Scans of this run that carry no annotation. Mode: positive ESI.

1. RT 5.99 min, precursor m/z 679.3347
m/z | I(rel)
124.075 | 30
166.085 | 31
192.101 | 100
204.101 | 27
208.096 | 33
264.103 | 22
266.104 | 56
291.163 | 17
301.153 | 63
303.172 | 22
331.162 | 28
343.166 | 24
367.169 | 20
385.174 | 21
389.168 | 31
411.153 | 22
467.238 | 26
492.251 | 22

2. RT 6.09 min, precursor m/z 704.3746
m/z | I(rel)
114.067 | 2
180.105 | 1
272.169 | 2
289.131 | 3
303.166 | 1
313.155 | 1
343.165 | 100
344.167 | 19
345.168 | 3
458.206 | 3
459.204 | 1
466.233 | 12
467.240 | 10
468.244 | 6
591.316 | 63
592.320 | 22
593.326 | 5
594.327 | 1

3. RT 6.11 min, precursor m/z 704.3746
m/z | I(rel)
180.100 | 3
289.128 | 2
291.129 | 3
340.162 | 2
343.165 | 100
344.169 | 25
454.198 | 2
458.203 | 6
466.232 | 10
467.240 | 16
468.245 | 4
469.239 | 2
577.281 | 2
589.296 | 2
590.306 | 3
591.317 | 63
592.319 | 23
593.321 | 7

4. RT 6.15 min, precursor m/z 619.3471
m/z | I(rel)
287.946 | 3
351.960 | 3
371.196 | 100
372.199 | 27
373.207 | 5
393.971 | 6
413.976 | 3
415.974 | 4
455.988 | 6
457.978 | 3
475.990 | 4
477.989 | 6
494.264 | 4
495.273 | 5
540.005 | 21
541.010 | 3
558.015 | 8
619.347 | 14

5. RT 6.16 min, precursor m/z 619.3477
m/z | I(rel)
180.100 | 2
269.936 | 2
351.959 | 2
371.196 | 100
372.199 | 23
373.200 | 4
393.970 | 4
413.974 | 3
415.970 | 3
455.988 | 5
457.981 | 2
475.994 | 7
477.989 | 8
494.263 | 5
495.271 | 6
540.005 | 14
558.017 | 4
619.348 | 16

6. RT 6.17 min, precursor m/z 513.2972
m/z | I(rel)
114.064 | 31
133.103 | 50
144.100 | 39
147.114 | 26
151.072 | 30
153.056 | 29
157.048 | 28
165.077 | 25
180.098 | 31
183.063 | 24
229.200 | 24
303.175 | 31
328.152 | 37
333.200 | 37
344.172 | 38
345.178 | 29
378.267 | 24
513.295 | 100

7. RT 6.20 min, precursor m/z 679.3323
m/z | I(rel)
166.085 | 21
180.104 | 18
192.101 | 100
220.095 | 23
248.093 | 17
264.088 | 15
266.101 | 32
301.152 | 47
303.172 | 19
317.182 | 31
343.163 | 75
344.163 | 19
389.169 | 33
429.163 | 21
492.251 | 28
493.250 | 15
555.259 | 21
591.313 | 17

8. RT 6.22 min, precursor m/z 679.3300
m/z | I(rel)
180.100 | 18
192.101 | 100
193.102 | 19
248.092 | 22
264.085 | 34
266.098 | 23
301.155 | 29
302.158 | 20
317.183 | 18
318.184 | 20
343.164 | 47
357.179 | 32
367.165 | 20
389.169 | 34
390.169 | 23
429.162 | 33
492.248 | 20
554.250 | 30

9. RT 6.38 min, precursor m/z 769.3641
m/z | I(rel)
129.104 | 22
138.051 | 21
166.086 | 18
180.100 | 100
208.095 | 17
274.099 | 16
285.156 | 16
286.183 | 16
303.170 | 29
304.174 | 27
343.164 | 16
354.120 | 23
356.132 | 69
467.203 | 15
479.205 | 68
480.219 | 23
520.199 | 20
644.279 | 35

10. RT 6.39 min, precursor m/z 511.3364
m/z | I(rel)
120.066 | 25
122.094 | 24
147.042 | 25
157.105 | 27
166.085 | 46
176.103 | 23
177.085 | 24
227.143 | 24
273.191 | 23
319.237 | 30
413.261 | 100
414.270 | 50
431.275 | 57
434.240 | 28
439.293 | 59
440.296 | 22
457.307 | 52
511.339 | 30

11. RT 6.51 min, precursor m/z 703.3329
m/z | I(rel)
290.103 | 24
301.151 | 13
343.164 | 94
344.168 | 26
381.145 | 15
411.156 | 17
453.164 | 36
454.171 | 39
455.178 | 59
456.182 | 15
467.238 | 14
578.248 | 100
579.255 | 40
580.254 | 17
589.306 | 12
591.319 | 51
592.312 | 18
703.333 | 47

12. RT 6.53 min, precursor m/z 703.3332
m/z | I(rel)
292.115 | 3
343.166 | 13
381.143 | 11
382.149 | 5
409.172 | 4
411.155 | 7
437.171 | 5
438.171 | 4
453.166 | 45
454.171 | 40
455.180 | 48
456.183 | 11
457.185 | 4
578.249 | 100
579.251 | 41
580.255 | 12
591.316 | 9
703.333 | 43

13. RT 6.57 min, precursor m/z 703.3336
m/z | I(rel)
290.100 | 7
343.165 | 12
381.144 | 21
411.153 | 9
437.168 | 7
453.165 | 44
454.171 | 45
455.179 | 53
456.181 | 13
464.221 | 5
465.226 | 5
578.248 | 100
579.253 | 42
580.257 | 10
589.302 | 8
590.311 | 6
591.317 | 7
703.332 | 43

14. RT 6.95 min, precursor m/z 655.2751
m/z | I(rel)
157.091 | 5
166.087 | 11
186.089 | 6
200.034 | 7
202.085 | 8
238.109 | 18
239.106 | 6
264.054 | 8
291.164 | 5
301.248 | 7
313.154 | 7
325.153 | 10
326.154 | 7
362.179 | 6
371.184 | 8
591.736 | 5
618.782 | 6
655.276 | 100

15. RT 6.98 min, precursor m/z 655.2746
m/z | I(rel)
162.095 | 13
180.103 | 16
183.092 | 14
202.081 | 26
239.103 | 25
255.145 | 14
280.076 | 14
293.291 | 13
314.156 | 13
325.151 | 40
343.162 | 27
355.125 | 33
414.303 | 13
415.222 | 13
426.156 | 15
442.208 | 14
602.363 | 16
655.275 | 100

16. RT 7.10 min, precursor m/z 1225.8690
m/z | I(rel)
337.253 | 2
355.263 | 55
356.266 | 14
357.268 | 1
373.274 | 100
374.276 | 23
375.279 | 3
391.283 | 6
392.286 | 2
781.557 | 2
782.564 | 1
799.569 | 5
800.573 | 3
817.581 | 16
818.583 | 9
819.587 | 3

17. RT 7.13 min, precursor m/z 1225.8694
m/z | I(rel)
337.252 | 2
355.263 | 59
356.266 | 16
357.269 | 2
373.274 | 100
374.276 | 23
375.278 | 4
391.283 | 7
392.285 | 2
781.559 | 2
799.572 | 4
800.574 | 3
817.581 | 18
818.584 | 8
819.587 | 2

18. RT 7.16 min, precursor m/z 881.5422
m/z | I(rel)
221.150 | 2
245.154 | 5
273.182 | 1
274.187 | 2
319.240 | 3
337.252 | 4
338.255 | 2
355.263 | 100
356.265 | 21
357.276 | 17
358.279 | 2
373.273 | 58
374.277 | 17
375.277 | 4
391.285 | 2
431.272 | 2
470.344 | 3
545.213 | 2

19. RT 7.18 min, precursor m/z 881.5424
m/z | I(rel)
159.115 | 3
247.169 | 3
313.220 | 3
319.239 | 3
337.251 | 4
355.262 | 100
356.265 | 33
357.275 | 15
358.281 | 4
373.273 | 66
374.276 | 26
375.287 | 3
391.289 | 4
432.282 | 3
473.288 | 4
474.278 | 2
545.209 | 3
801.596 | 2

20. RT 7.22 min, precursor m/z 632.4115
m/z | I(rel)
120.084 | 18
141.095 | 21
159.114 | 21
213.164 | 19
289.112 | 14
302.098 | 19
326.152 | 14
333.215 | 15
345.179 | 26
355.263 | 100
356.265 | 62
373.272 | 22
384.218 | 14
431.277 | 26
447.237 | 24
465.254 | 74
466.260 | 16
483.258 | 27

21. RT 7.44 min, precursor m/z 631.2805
m/z | I(rel)
166.083 | 19
180.100 | 58
218.051 | 22
223.077 | 20
329.115 | 62
347.124 | 80
348.134 | 21
365.138 | 72
367.143 | 21
382.117 | 26
400.130 | 18
419.160 | 17
452.184 | 41
453.186 | 20
506.201 | 18
508.211 | 30
591.325 | 22
631.283 | 100

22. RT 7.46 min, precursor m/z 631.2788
m/z | I(rel)
317.147 | 13
329.114 | 53
330.126 | 13
335.287 | 13
341.122 | 30
347.127 | 100
348.135 | 37
365.138 | 52
365.186 | 14
366.136 | 19
383.144 | 13
401.138 | 16
452.185 | 27
507.193 | 14
508.209 | 24
509.218 | 20
629.406 | 15
631.286 | 50

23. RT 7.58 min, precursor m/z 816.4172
m/z | I(rel)
343.162 | 39
344.171 | 22
383.157 | 23
437.165 | 22
520.244 | 24
522.262 | 20
524.274 | 31
525.273 | 19
525.312 | 20
566.256 | 26
568.260 | 30
591.315 | 38
631.293 | 30
645.324 | 27
691.330 | 92
692.333 | 56
770.413 | 37
816.415 | 100

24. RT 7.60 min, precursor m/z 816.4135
m/z | I(rel)
166.086 | 14
233.161 | 20
343.165 | 24
408.167 | 17
437.168 | 17
523.266 | 25
524.270 | 21
566.245 | 16
568.266 | 27
569.256 | 15
591.319 | 21
645.330 | 22
646.331 | 15
691.331 | 100
692.341 | 39
693.339 | 17
771.406 | 18
816.421 | 57

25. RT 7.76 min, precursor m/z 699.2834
m/z | I(rel)
165.092 | 10
180.105 | 8
180.142 | 8
287.177 | 11
333.179 | 17
343.161 | 10
387.157 | 8
438.297 | 8
503.251 | 11
504.332 | 9
525.823 | 8
550.155 | 8
562.250 | 11
563.268 | 32
564.263 | 15
602.265 | 8
697.348 | 10
699.285 | 100

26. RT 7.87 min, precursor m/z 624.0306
m/z | I(rel)
204.973 | 1
269.936 | 2
274.932 | 1
289.941 | 2
331.955 | 3
393.968 | 3
395.964 | 1
413.976 | 4
415.970 | 2
455.988 | 4
457.984 | 2
475.993 | 4
477.987 | 7
540.005 | 15
541.007 | 3
558.016 | 5
622.029 | 100
624.032 | 3

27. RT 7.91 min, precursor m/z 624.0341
m/z | I(rel)
245.937 | 2
267.943 | 2
289.941 | 3
331.954 | 3
351.963 | 2
393.973 | 4
413.976 | 3
415.970 | 2
455.985 | 3
457.983 | 2
475.992 | 3
477.991 | 6
540.006 | 13
541.007 | 3
558.017 | 6
622.029 | 100
622.122 | 3
624.036 | 3

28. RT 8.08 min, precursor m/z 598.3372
m/z | I(rel)
144.044 | 10
161.133 | 7
162.054 | 98
163.057 | 16
190.051 | 39
191.056 | 8
201.166 | 11
208.060 | 100
208.109 | 10
209.061 | 18
245.146 | 12
263.080 | 7
268.058 | 8
287.199 | 8
337.284 | 7
343.146 | 7
355.264 | 46
356.263 | 20

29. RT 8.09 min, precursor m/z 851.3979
m/z | I(rel)
167.052 | 14
184.074 | 15
250.125 | 16
305.260 | 15
347.123 | 15
363.109 | 14
411.282 | 14
429.914 | 13
437.194 | 100
438.199 | 33
439.195 | 16
439.229 | 21
452.170 | 14
524.355 | 15
530.578 | 16
667.652 | 15
678.974 | 16
736.787 | 16

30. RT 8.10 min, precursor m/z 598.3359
m/z | I(rel)
145.100 | 6
146.059 | 14
149.125 | 5
162.055 | 100
163.061 | 16
166.084 | 7
188.112 | 6
190.048 | 49
191.053 | 5
208.060 | 87
209.063 | 11
334.094 | 6
343.113 | 5
343.174 | 7
355.262 | 58
356.263 | 23
521.229 | 6
559.289 | 5

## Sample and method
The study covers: Homo sapiens, Rattus norvegicus
Instrument: maXis
Preparation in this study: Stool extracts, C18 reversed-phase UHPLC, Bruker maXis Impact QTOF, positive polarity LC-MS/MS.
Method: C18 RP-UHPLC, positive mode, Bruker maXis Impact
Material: stool
Project: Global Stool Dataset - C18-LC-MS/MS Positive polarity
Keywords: Stool
Accession: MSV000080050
